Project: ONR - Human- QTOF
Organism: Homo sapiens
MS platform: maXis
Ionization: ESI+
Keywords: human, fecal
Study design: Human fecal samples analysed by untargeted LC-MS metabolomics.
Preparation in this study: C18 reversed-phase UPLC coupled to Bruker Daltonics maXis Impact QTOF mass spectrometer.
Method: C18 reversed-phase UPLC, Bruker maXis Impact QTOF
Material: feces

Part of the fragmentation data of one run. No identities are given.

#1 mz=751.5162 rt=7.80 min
- 751.5174 999
- 749.4390 140
- 748.4305 39
- 337.1985 13
- 437.2202 10
- 451.3047 10
- 125.0928 10
- 565.3801 10
- 227.1293 10
- 563.3420 9
- 165.0892 9
- 123.0816 9
- 397.2222 8
- 449.2871 8

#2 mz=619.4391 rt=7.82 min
- 619.4393 999
- 540.0069 339
- 477.9895 133
- 558.0178 102
- 455.9884 61
- 393.9738 60
- 475.9933 58
- 617.3685 50
- 413.9768 36
- 541.0109 33
- 321.2391 31
- 415.9716 30
- 331.9544 22
- 289.9424 22

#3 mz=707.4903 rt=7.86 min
- 707.4903 999
- 705.4265 115
- 704.4341 33
- 227.1304 22
- 547.3621 14
- 521.3061 10
- 125.0983 10
- 153.0933 10
- 279.1628 9
- 165.0912 9
- 189.1132 9
- 173.0957 8
- 135.0835 8
- 201.1428 8

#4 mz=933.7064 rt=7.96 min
- 635.4553 999
- 343.2224 704
- 636.4581 407
- 355.2172 182
- 373.2269 137
- 637.4626 118
- 337.2047 79
- 931.5335 48
- 356.2157 38
- 321.2396 27
- 227.1304 20
- 374.2299 19
- 633.3639 19
- 930.5189 18

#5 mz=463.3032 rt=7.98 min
- 463.3043 999
- 461.2890 156
- 446.3229 68
- 165.0909 45
- 447.3274 33
- 321.2379 31
- 343.2278 27
- 119.0875 23
- 147.0795 20
- 401.3095 18
- 125.0974 18
- 460.3065 17
- 222.1192 17
- 166.0837 16

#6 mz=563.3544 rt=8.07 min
- 563.3560 999
- 561.3394 562
- 375.2544 52
- 319.2246 46
- 560.3558 45
- 193.1202 43
- 547.3616 37
- 421.2557 31
- 123.0421 31
- 209.0764 28
- 445.2548 26
- 447.2843 25
- 277.1723 24
- 393.2327 24

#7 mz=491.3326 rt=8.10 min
- 491.3335 999
- 489.3206 422
- 488.3640 211
- 488.3007 52
- 169.0490 50
- 249.1466 44
- 451.3238 43
- 125.0952 42
- 293.2165 41
- 295.2314 37
- 373.2050 37
- 275.2003 36
- 165.0929 35
- 435.3183 35

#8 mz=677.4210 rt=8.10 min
- 677.4207 999
- 675.4120 883
- 674.4003 187
- 125.0960 182
- 227.1301 133
- 559.3231 130
- 561.3395 105
- 275.2039 95
- 521.3469 93
- 563.3572 84
- 391.2462 84
- 255.1779 78
- 393.2342 72
- 347.2151 70

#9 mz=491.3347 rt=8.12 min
- 491.3334 999
- 489.3138 364
- 488.3638 163
- 249.1448 87
- 169.0479 60
- 367.2860 59
- 488.2673 58
- 211.0933 55
- 111.0839 51
- 219.1017 48
- 413.3267 48
- 119.0851 46
- 209.1190 45
- 261.1864 37

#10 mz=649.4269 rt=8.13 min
- 649.4273 999
- 647.4136 824
- 646.3984 155
- 493.3467 94
- 171.1015 64
- 223.0970 61
- 463.3159 61
- 151.1128 56
- 189.1258 55
- 133.1015 50
- 343.1923 50
- 585.3383 50
- 463.2710 49
- 126.0988 48

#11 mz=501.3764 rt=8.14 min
- 501.3776 999
- 499.3384 72
- 499.3077 61
- 109.1022 40
- 233.1175 35
- 125.0960 35
- 137.0952 32
- 109.0650 30
- 293.2111 29
- 311.2917 28
- 345.2043 26
- 313.2816 26
- 201.1481 24
- 251.1271 24

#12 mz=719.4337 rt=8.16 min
- 719.4282 999
- 717.4186 805
- 717.4510 659
- 716.4326 191
- 291.1959 107
- 227.1287 84
- 563.3543 69
- 501.3066 65
- 140.0674 64
- 391.2041 64
- 529.3286 63
- 433.2542 63
- 577.3295 63
- 95.0849 58

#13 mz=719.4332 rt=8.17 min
- 719.4368 999
- 717.4429 656
- 716.4387 187
- 227.1273 152
- 716.3802 146
- 291.1961 115
- 193.1243 111
- 305.1707 104
- 125.0960 101
- 401.2272 95
- 209.1234 91
- 419.2359 85
- 153.0926 84
- 403.2442 84

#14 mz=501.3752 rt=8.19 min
- 501.3767 999
- 499.3115 75
- 293.2080 61
- 499.3775 50
- 165.1294 36
- 97.1015 35
- 233.1114 32
- 97.0645 31
- 123.0823 24

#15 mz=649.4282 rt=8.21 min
- 647.4142 999
- 649.4239 963
- 646.4024 229
- 151.1094 88
- 493.3492 74
- 291.1946 62
- 333.1633 57
- 121.1025 54
- 331.1495 52
- 491.3301 50
- 125.0970 49
- 145.1029 49
- 533.3282 49
- 193.1197 46

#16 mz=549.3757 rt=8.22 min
- 547.3588 999
- 549.3753 959
- 509.2764 130
- 546.3480 115
- 546.4025 71
- 375.1719 67
- 510.2841 31
- 125.1000 23
- 209.0786 20
- 433.2543 19
- 431.2506 18
- 227.1265 17
- 263.1610 17
- 123.0404 17

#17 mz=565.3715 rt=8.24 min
- 565.3705 999
- 563.3564 907
- 562.3482 184
- 282.2747 92
- 165.0899 67
- 509.2826 60
- 321.2441 56
- 80.9490 54
- 149.0954 51
- 310.3092 47
- 133.0978 47
- 127.1120 44
- 209.1536 42
- 545.3499 42

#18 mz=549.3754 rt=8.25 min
- 549.3746 999
- 547.3590 545
- 509.2783 185
- 375.1723 77
- 546.4070 70
- 546.3531 70
- 510.2861 31
- 319.1091 30
- 249.1082 29
- 239.1271 24
- 109.1005 18
- 265.1420 18
- 431.2563 16
- 487.3090 15

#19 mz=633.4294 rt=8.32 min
- 631.4157 999
- 633.4318 897
- 317.1745 265
- 333.1655 253
- 630.4056 181
- 630.3619 140
- 630.2444 118
- 425.3477 104
- 335.1907 79
- 140.0659 75
- 153.0875 73
- 318.1755 70
- 531.3553 69
- 261.1115 66

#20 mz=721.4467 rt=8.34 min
- 721.4465 999
- 719.4519 622
- 718.4407 241
- 163.1138 106
- 547.3597 94
- 517.3135 74
- 211.0946 69
- 181.0871 68
- 349.1987 68
- 619.3817 66
- 279.1617 64
- 363.1686 64
- 703.4479 61
- 223.0963 59

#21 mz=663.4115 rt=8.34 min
- 663.4158 999
- 661.4247 784
- 661.3937 715
- 660.4114 414
- 545.3463 135
- 547.3647 107
- 317.1757 107
- 333.2013 104
- 339.1780 103
- 193.1200 85
- 209.0796 77
- 207.1033 74
- 209.1184 72
- 123.0411 65

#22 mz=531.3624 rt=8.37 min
- 531.3596 999
- 529.3491 444
- 233.1148 223
- 321.2430 106
- 529.2635 99
- 375.1702 80
- 95.0874 78
- 173.1342 75
- 119.0842 73
- 123.0393 65
- 191.1069 63
- 261.1463 61
- 133.0989 57
- 227.1277 55

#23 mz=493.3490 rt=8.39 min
- 493.3490 999
- 491.3325 534
- 490.3228 71
- 229.1568 63
- 249.1475 55
- 161.0962 42
- 119.0854 40
- 195.0994 39
- 239.1261 39

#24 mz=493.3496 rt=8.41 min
- 493.3497 999
- 491.3339 547
- 490.3180 98
- 490.4413 61
- 194.1246 44
- 123.0452 38
- 151.1098 36
- 211.0902 35
- 239.1241 33
- 205.1204 33
- 249.1505 27
- 97.0293 27
- 149.0945 27
- 221.1158 26

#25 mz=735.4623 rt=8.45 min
- 733.4514 999
- 732.4324 206
- 732.4908 202
- 227.1310 109
- 235.1283 81
- 151.0737 78
- 151.1105 76
- 433.2156 62
- 417.2217 61
- 715.4778 61
- 125.0597 60
- 253.1408 59
- 308.2191 58
- 577.3150 58

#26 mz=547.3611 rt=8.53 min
- 547.3608 999
- 545.4039 812
- 545.3475 355
- 249.1090 38
- 544.3340 36
- 109.1025 33
- 321.2445 32
- 125.0990 28
- 435.2734 25
- 189.1134 24
- 293.2164 24
- 319.1520 22
- 209.0774 20
- 183.0990 20

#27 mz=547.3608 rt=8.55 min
- 547.3601 999
- 545.3995 648
- 545.3472 371
- 298.3485 51
- 125.0964 40
- 125.0625 39
- 143.1060 32
- 509.2833 30
- 401.2286 27
- 403.2002 25
- 359.2304 23
- 94.0693 22
- 151.1463 22
- 195.1028 21

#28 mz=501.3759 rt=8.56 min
- 501.3761 999
- 499.3369 71
- 499.3682 65
- 499.3013 60
- 355.2817 46
- 97.1001 43
- 95.0849 35
- 445.2951 33
- 195.1018 33
- 125.0607 33
- 483.3289 32
- 181.0919 30
- 135.0836 29

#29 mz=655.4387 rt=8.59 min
- 655.4365 999
- 653.4345 380
- 652.4302 162
- 195.1025 70
- 183.0967 61
- 121.1021 60
- 153.0954 60
- 543.3284 58
- 149.1354 58
- 321.2311 56
- 311.2925 54
- 191.1079 53
- 145.1060 52
- 365.2022 52

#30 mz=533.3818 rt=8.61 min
- 233.1146 999
- 533.3811 659
- 531.3624 656
- 323.2539 220
- 530.3558 165
- 321.2460 102
- 235.1291 99
- 234.1239 93
- 531.2536 85
- 320.2279 75
- 147.1156 74
- 195.1001 71
- 251.0915 63
- 167.1060 59

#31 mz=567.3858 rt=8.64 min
- 567.3857 999
- 565.3608 428
- 282.2800 300
- 565.4056 289
- 311.2984 215
- 215.1275 213
- 310.3121 203
- 564.6047 98
- 564.3995 88
- 109.1026 81
- 299.3091 65
- 281.2943 61
- 564.3617 60
- 151.1140 57

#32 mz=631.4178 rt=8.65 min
- 631.4155 999
- 629.3991 891
- 333.1656 691
- 628.3902 132
- 185.1319 90
- 628.4332 90
- 361.1965 87
- 137.0580 81
- 107.0842 77
- 425.3458 76
- 440.3130 62
- 615.3618 62
- 475.3210 60

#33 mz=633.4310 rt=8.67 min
- 631.4141 999
- 633.4337 971
- 333.1687 212
- 630.4026 180
- 515.3729 69
- 319.2249 63
- 307.1548 57
- 181.0849 52
- 334.1772 50
- 149.1331 48
- 573.4159 48
- 515.3145 45
- 321.1600 44
- 573.3489 43

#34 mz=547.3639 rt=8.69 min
- 547.3619 999
- 545.3448 448
- 545.3986 166
- 298.3454 39
- 95.0853 35
- 153.0925 34
- 235.1303 32
- 80.9466 31
- 171.0945 30
- 233.0772 29
- 151.0744 27

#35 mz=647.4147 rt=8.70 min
- 647.4153 999
- 645.3995 631
- 644.4380 160
- 337.2711 135
- 644.3959 113
- 345.2021 67
- 531.3676 65
- 529.3536 65
- 439.3205 64
- 305.1728 61
- 631.4116 59
- 171.1075 55
- 139.0811 53
- 149.0975 52

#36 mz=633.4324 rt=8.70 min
- 633.4304 999
- 631.4177 820
- 630.4042 226
- 333.1688 225
- 195.1006 50
- 337.2000 44
- 363.2125 39
- 351.1748 39
- 629.4118 36
- 515.3307 35
- 364.2167 33
- 319.1958 33
- 125.0980 31
- 317.1682 31

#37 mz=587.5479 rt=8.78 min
- 587.5477 999
- 558.0142 126
- 585.3759 122
- 317.1693 99
- 167.1069 65
- 121.1007 63
- 149.0940 63
- 207.1000 54
- 125.0955 50
- 397.3071 50
- 289.1441 48
- 585.4304 47
- 155.1125 47
- 293.2806 42

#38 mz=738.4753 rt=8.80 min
- 738.4727 999
- 735.4772 230
- 736.4635 154
- 249.1513 65
- 736.5386 53
- 427.2390 40
- 335.1848 34
- 133.0976 34
- 239.1505 33
- 227.1279 29
- 125.0992 29
- 191.1067 29
- 734.4892 28

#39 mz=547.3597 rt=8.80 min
- 547.3580 999
- 545.3445 475
- 544.3435 45
- 107.0865 40
- 163.0744 38
- 149.0953 37
- 544.4005 36
- 249.1122 30

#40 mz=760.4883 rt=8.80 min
- 760.4847 999
- 757.4541 264
- 758.5049 153
- 758.4585 108
- 363.1819 61
- 193.1223 61
- 319.1839 60
- 166.0899 59
- 127.1121 59
- 743.3962 58
- 351.2226 55
- 305.1828 54
- 417.2206 52

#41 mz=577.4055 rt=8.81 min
- 577.4069 999
- 575.3903 350
- 262.9966 183
- 574.3724 94
- 235.0016 71
- 180.9906 60
- 233.1168 53
- 279.1601 53
- 267.1167 52
- 347.1854 50
- 313.2712 49
- 263.1610 39
- 319.0552 37
- 280.2093 34

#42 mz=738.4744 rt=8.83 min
- 738.4721 999
- 735.4646 276
- 735.5091 256
- 736.4653 203
- 89.0609 63
- 455.2265 54
- 205.0851 48
- 463.2736 47
- 475.3032 43
- 149.0972 43
- 734.5080 41
- 277.1815 39
- 171.1079 38

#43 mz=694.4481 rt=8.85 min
- 694.4461 999
- 691.4456 129
- 691.4867 122
- 692.4554 75
- 144.0777 26
- 145.0990 21
- 227.1226 20
- 647.4160 19
- 253.1036 18
- 137.0613 17
- 553.5469 17
- 287.1255 17
- 447.3073 16
- 165.0945 16

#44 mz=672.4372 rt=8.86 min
- 672.4346 999
- 669.4332 60
- 670.4287 42
- 233.1483 19
- 109.0642 18
- 139.0759 17
- 203.1286 17
- 375.1753 15
- 401.2223 14
- 200.9577 14

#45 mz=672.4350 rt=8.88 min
- 672.4336 999
- 669.4198 66
- 670.4545 30
- 119.0855 24
- 133.0848 23
- 283.2647 22
- 559.3795 20
- 427.3606 19
- 449.2539 18
- 89.0612 18
- 651.4166 15
- 201.1573 15

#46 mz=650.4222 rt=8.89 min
- 650.4215 999
- 647.4686 113
- 647.4177 105
- 648.4172 83
- 648.4697 60
- 335.2576 27
- 333.2072 12
- 648.3381 12
- 479.2611 11
- 207.0993 11
- 99.0816 11
- 349.1979 10

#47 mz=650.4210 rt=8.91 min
- 650.4213 999
- 647.4686 235
- 647.4161 119
- 648.4743 96
- 648.4321 76
- 335.2496 23
- 81.0705 21
- 209.0813 21
- 531.3214 20
- 648.3730 19
- 589.3542 16
- 267.1270 15
- 648.9204 15
- 263.1154 14

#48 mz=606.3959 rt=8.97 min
- 606.3959 999
- 603.4352 245
- 604.4399 113
- 283.2641 48
- 305.1749 29
- 89.0573 27
- 99.0442 24
- 543.3989 22
- 307.1496 21
- 351.1830 20
- 359.2166 20
- 265.1053 19
- 123.0420 18
- 277.1390 18

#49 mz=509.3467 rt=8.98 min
- 509.3450 999
- 507.3643 191
- 506.4761 161
- 507.3253 139
- 506.3533 85
- 197.0783 58
- 181.0888 50
- 107.0874 42
- 507.4652 41
- 313.2693 40
- 97.0662 36
- 223.0917 36
- 365.1580 36
- 125.0977 35

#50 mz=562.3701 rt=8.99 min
- 562.3684 999
- 559.4138 169
- 310.3108 154
- 560.4141 96
- 282.2815 68
- 559.3571 62
- 261.1458 58
- 327.3371 36
- 299.3132 32
- 559.1290 26
- 505.3396 21
- 283.2809 19
- 309.3249 17
- 519.3110 16

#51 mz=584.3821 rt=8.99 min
- 584.3825 999
- 581.3580 51
- 581.3983 49
- 582.3687 31
- 261.1476 29
- 558.0072 29
- 487.3000 26
- 582.4739 21
- 582.4329 20
- 305.0582 19
- 525.2773 19
- 375.2273 19
- 297.2216 18
- 183.1013 18

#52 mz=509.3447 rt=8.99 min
- 509.3429 999
- 507.3315 221
- 506.3506 120
- 506.4755 103
- 507.4768 88
- 165.0885 45
- 283.2668 41
- 193.1257 40
- 147.1150 36
- 407.3238 36
- 111.0799 36
- 237.1093 35
- 109.1004 34
- 179.0707 31

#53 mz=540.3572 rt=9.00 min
- 540.3563 999
- 355.0755 62
- 538.3736 57
- 537.3936 43
- 537.3458 40
- 223.0674 40
- 95.0853 26
- 177.1171 23
- 311.2964 23
- 123.0407 22
- 73.0465 21
- 299.0659 20
- 538.4591 18
- 155.1080 17

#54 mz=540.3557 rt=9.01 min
- 540.3545 999
- 355.0726 90
- 537.3632 73
- 285.0097 62
- 281.0510 53
- 299.0644 40
- 311.2995 40
- 223.0662 39
- 538.3688 34
- 266.9962 33
- 356.0750 31
- 538.3342 29
- 225.0399 28
- 73.0473 27

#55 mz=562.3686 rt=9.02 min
- 562.3678 999
- 559.1298 285
- 560.1307 266
- 310.3109 212
- 282.2783 205
- 559.4082 92
- 560.4111 82
- 261.1461 71
- 283.2833 63
- 560.3545 43
- 559.3587 37
- 327.3391 30
- 299.3059 29
- 559.5096 25

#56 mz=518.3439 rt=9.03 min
- 518.3426 999
- 515.3896 214
- 516.3900 146
- 516.3326 44
- 209.0802 43
- 195.1053 40
- 109.0634 40
- 237.1181 32
- 328.2578 29

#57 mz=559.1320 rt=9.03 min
- 559.1302 999
- 557.3768 169
- 313.2791 76
- 411.3614 69
- 123.0791 57
- 207.1373 45
- 357.0683 44
- 261.1439 43
- 556.3527 42
- 359.2192 36
- 369.1834 35

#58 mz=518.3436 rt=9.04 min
- 518.3421 999
- 515.3883 152
- 209.0778 58
- 515.3289 49
- 516.3954 48
- 516.3416 38
- 149.0976 26
- 237.1114 26
- 255.1199 24
- 299.0702 23
- 504.4456 22

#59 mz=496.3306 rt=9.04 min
- 496.3292 999
- 493.3530 230
- 494.3535 159
- 494.5712 102
- 449.3297 69
- 179.0698 52
- 166.0910 45
- 125.0581 43
- 133.0993 43

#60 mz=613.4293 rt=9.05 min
- 613.4273 999
- 317.1745 249
- 427.3563 168
- 611.4048 111
- 283.2623 91
- 409.3450 57
- 428.3658 54
- 167.1096 48
- 311.2942 47
- 610.5714 46
- 173.0957 39
- 105.0714 35
- 323.2587 30
- 213.1184 30
